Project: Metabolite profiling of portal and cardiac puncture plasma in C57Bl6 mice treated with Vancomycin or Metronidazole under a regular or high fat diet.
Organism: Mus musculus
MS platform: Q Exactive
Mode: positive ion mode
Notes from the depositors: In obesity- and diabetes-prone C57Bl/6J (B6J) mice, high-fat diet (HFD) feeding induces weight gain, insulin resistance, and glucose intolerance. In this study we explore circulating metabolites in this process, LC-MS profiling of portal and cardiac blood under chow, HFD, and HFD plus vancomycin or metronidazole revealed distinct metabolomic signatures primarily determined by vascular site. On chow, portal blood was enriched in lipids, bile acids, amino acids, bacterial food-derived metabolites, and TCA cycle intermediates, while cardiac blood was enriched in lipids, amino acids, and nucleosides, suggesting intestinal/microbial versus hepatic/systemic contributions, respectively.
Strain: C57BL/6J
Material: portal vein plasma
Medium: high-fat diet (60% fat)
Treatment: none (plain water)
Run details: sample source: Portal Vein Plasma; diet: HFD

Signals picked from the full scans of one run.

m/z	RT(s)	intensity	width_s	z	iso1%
133.065	252	9.9e5	9	-	-
158.080	252	8.7e5	8	1	9
115.054	252	6.5e5	9	1	12
115.046	252	6.1e5	3	-	-
130.060	252	5.9e5	9	-	-
73.039	252	5.6e5	3	-	-
470.849	252	3.9e5	4	-	-
162.054	252	3.2e5	9	-	-
412.306	252	2.1e5	10	2	66
211.037	252	1.8e5	6	-	-
287.108	252	8.0e5	7	-	-
441.327	252	5.5e5	12	-	-
503.866	252	4.9e5	6	1	9
176.091	252	3.2e5	7	-	-
470.348	253	5.7e5	13	1	19
212.148	253	3.3e5	13	-	-
501.051	253	5.3e5	46	-	-
505.864	253	5.1e5	5	-	-
234.132	253	2.1e5	9	-	-
707.070	253	1.9e5	31	-	-
194.065	253	8.8e5	12	-	-
164.037	253	2.6e5	9	-	-
271.091	254	4.6e5	10	-	-
264.088	254	2.4e5	10	-	-
85.039	254	2.1e5	10	-	-
499.054	254	7.3e5	47	-	-
247.116	254	2.4e5	8	-	-
495.060	254	2.0e5	20	-	-
713.061	254	1.7e6	50	-	-
159.028	254	1.5e6	9	-	-
709.067	254	7.3e5	50	-	-
282.153	254	6.3e5	7	1	13
310.184	254	5.3e5	6	-	-
144.065	254	4.6e5	12	-	-
216.122	254	3.9e5	9	1	17
235.070	254	2.1e5	33	-	-
177.038	255	6.6e5	8	-	-
142.021	255	4.2e5	6	-	-
218.065	255	4.0e5	7	-	-
287.042	255	3.6e5	30	-	-
217.103	255	4.6e5	7	1	11
342.042	256	5.0e5	33	-	-
283.048	256	3.7e5	30	-	-
248.093	256	3.0e5	10	-	-
450.045	256	3.0e5	33	-	-
200.054	256	1.8e5	6	-	-
216.085	256	1.6e6	12	1	10
202.070	256	1.1e6	11	1	10
184.059	256	1.1e6	14	1	9
444.054	256	8.9e5	34	-	-
336.051	256	8.6e5	31	-	-
154.060	256	6.3e5	10	1	9
180.101	256	3.8e5	7	1	14
719.052	256	3.6e5	32	-	-
198.075	256	3.3e5	9	1	12
166.049	256	3.0e5	11	-	-
250.986	256	2.8e5	12	-	-
113.023	256	1.9e5	8	-	-
395.045	256	1.9e5	32	-	-
209.055	256	1.8e6	8	-	-
711.064	256	1.4e6	35	-	-
340.045	256	1.2e6	32	-	-
446.051	256	1.1e6	53	-	-
717.055	256	8.0e5	35	-	-
448.048	256	6.9e5	34	-	-
155.044	256	6.6e5	7	-	-
497.057	256	5.5e5	46	-	-
391.051	256	4.1e5	31	-	-
393.048	256	3.8e5	31	-	-
286.101	256	3.3e5	11	-	-
133.085	256	2.4e5	13	-	-
338.048	256	1.5e6	32	-	-
442.057	256	3.9e5	31	-	-
181.037	256	1.9e5	28	-	-
179.044	257	5.3e5	8	1	8
95.012	257	2.4e5	8	-	-
186.075	257	7.4e5	10	1	13
246.078	257	7.3e5	9	-	-
179.040	257	4.7e5	32	-	-
397.924	257	3.0e5	7	1	10
242.064	257	1.9e5	10	-	-
196.125	257	4.4e5	13	1	13
231.115	258	6.2e5	164	-	-
166.085	259	2.7e5	7	-	-
224.127	259	1.9e5	9	-	-
554.053	259	1.9e5	30	-	-
138.054	259	9.1e5	5	-	-
152.070	259	2.6e5	8	-	-
503.048	259	2.6e5	31	-	-
286.074	260	9.7e5	8	-	-
434.319	260	5.6e5	8	-	-
171.039	260	2.8e5	9	-	-
521.382	261	3.9e5	10	-	-
168.065	261	2.5e5	9	-	-
170.038	261	2.4e6	9	-	-
186.061	261	5.4e5	8	-	-
210.061	262	2.5e6	8	1	7
463.340	262	6.6e5	9	2	59
170.032	262	6.4e5	9	1	7
521.883	262	2.8e5	8	2	37
141.040	262	2.4e5	10	-	-
127.111	262	2.0e5	11	-	-
552.057	262	1.9e5	30	-	-
389.054	262	1.9e5	30	-	-
715.058	262	1.3e6	34	-	-
176.054	262	1.1e6	10	1	7
158.044	262	6.7e5	10	-	-
492.361	262	5.8e5	9	2	62
285.045	262	5.3e5	31	-	-
434.821	262	2.4e5	8	2	35
118.086	262	3.2e5	5	-	-
253.163	263	8.7e5	8	-	-
283.173	263	2.7e5	61	-	-
550.403	263	2.6e5	9	1	29
153.040	263	2.0e6	9	1	6
177.043	263	4.9e5	31	-	-
270.189	263	3.8e5	7	-	-
222.147	263	3.3e5	6	-	-
261.089	263	2.5e5	28	-	-
150.091	263	2.5e5	4	-	-
714.059	263	2.0e5	29	-	-
712.062	263	1.9e5	31	-	-
173.066	264	1.1e6	7	-	-
285.081	264	1.1e6	10	1	12
263.101	264	6.2e5	11	-	-
130.060	264	4.9e5	10	-	-
239.064	264	2.0e5	9	-	-
169.042	264	2.6e5	5	-	-
93.036	264	5.0e5	1	-	-
301.072	264	2.6e5	7	-	-
302.069	265	9.5e5	8	1	7
121.071	265	6.2e5	1	-	-
328.230	265	5.5e5	8	1	15
102.127	266	3.6e5	10	-	-
74.096	267	2.5e6	16	-	-
311.204	267	2.8e5	7	-	-
444.314	267	2.1e5	9	1	26
102.066	267	1.9e6	2	1	3
143.154	267	3.6e5	37	-	-
139.049	268	8.7e5	2	-	-
93.036	268	2.3e6	6	-	-
121.071	268	2.1e6	5	1	2
474.203	268	6.7e5	4	1	25
274.120	268	4.1e5	6	1	14
386.272	268	3.9e5	10	-	-
83.060	269	4.1e5	14	-	-
208.132	269	2.2e5	6	-	-
74.096	270	2.4e6	1	-	-
102.066	270	1.5e6	2	-	-
74.096	270	2.7e6	1	-	-
102.127	270	4.8e5	3	-	-
572.415	271	2.3e5	7	2	74
543.395	271	4.2e5	8	2	56
550.626	271	2.1e5	3	1	42
139.049	271	2.6e6	6	1	7
188.091	271	4.8e5	12	1	10
301.072	271	2.4e5	10	-	-
302.069	272	9.2e5	10	1	5
514.374	273	5.4e5	9	2	52
485.855	273	2.9e5	9	2	39
456.834	273	2.1e5	8	-	-
485.353	274	5.7e5	9	-	-
130.049	275	2.0e6	6	-	-
146.980	275	2.4e5	23	-	-
456.332	275	4.3e5	9	-	-
427.311	275	2.4e5	9	2	51
176.054	276	1.0e6	6	1	7
190.070	276	2.6e6	8	1	9
102.127	276	5.9e5	6	-	-
127.038	276	4.6e5	13	-	-
130.049	276	2.2e6	3	-	-
134.044	277	4.3e5	6	-	-
141.000	277	4.0e5	25	-	-
144.981	277	3.9e5	24	1	7
275.068	277	3.4e5	6	-	-
148.060	277	3.2e5	9	-	-
222.015	277	1.9e5	8	-	-
172.059	277	7.0e5	9	-	-
167.153	277	3.3e5	16	1	13
220.018	278	5.8e5	8	-	-
158.026	278	1.1e6	9	-	-
332.329	278	9.9e5	7	1	25
85.028	278	6.2e5	12	-	-
162.075	278	3.9e5	12	-	-
137.045	278	3.7e5	5	-	-
594.428	278	2.5e5	6	2	71
140.106	278	5.2e5	11	1	10
565.908	278	2.2e5	5	2	37
118.049	279	5.7e5	5	-	-
83.060	279	7.6e5	10	-	-
85.028	279	6.7e5	1	-	-
127.038	279	5.1e5	6	-	-
76.039	279	4.1e5	5	-	-
285.088	279	3.4e5	10	1	19
565.407	279	3.4e5	5	-	-
204.086	279	2.6e5	5	-	-
122.096	279	2.5e5	9	-	-
228.267	279	2.4e5	7	-	-
248.093	279	2.2e5	3	-	-
304.297	279	1.7e6	8	1	21
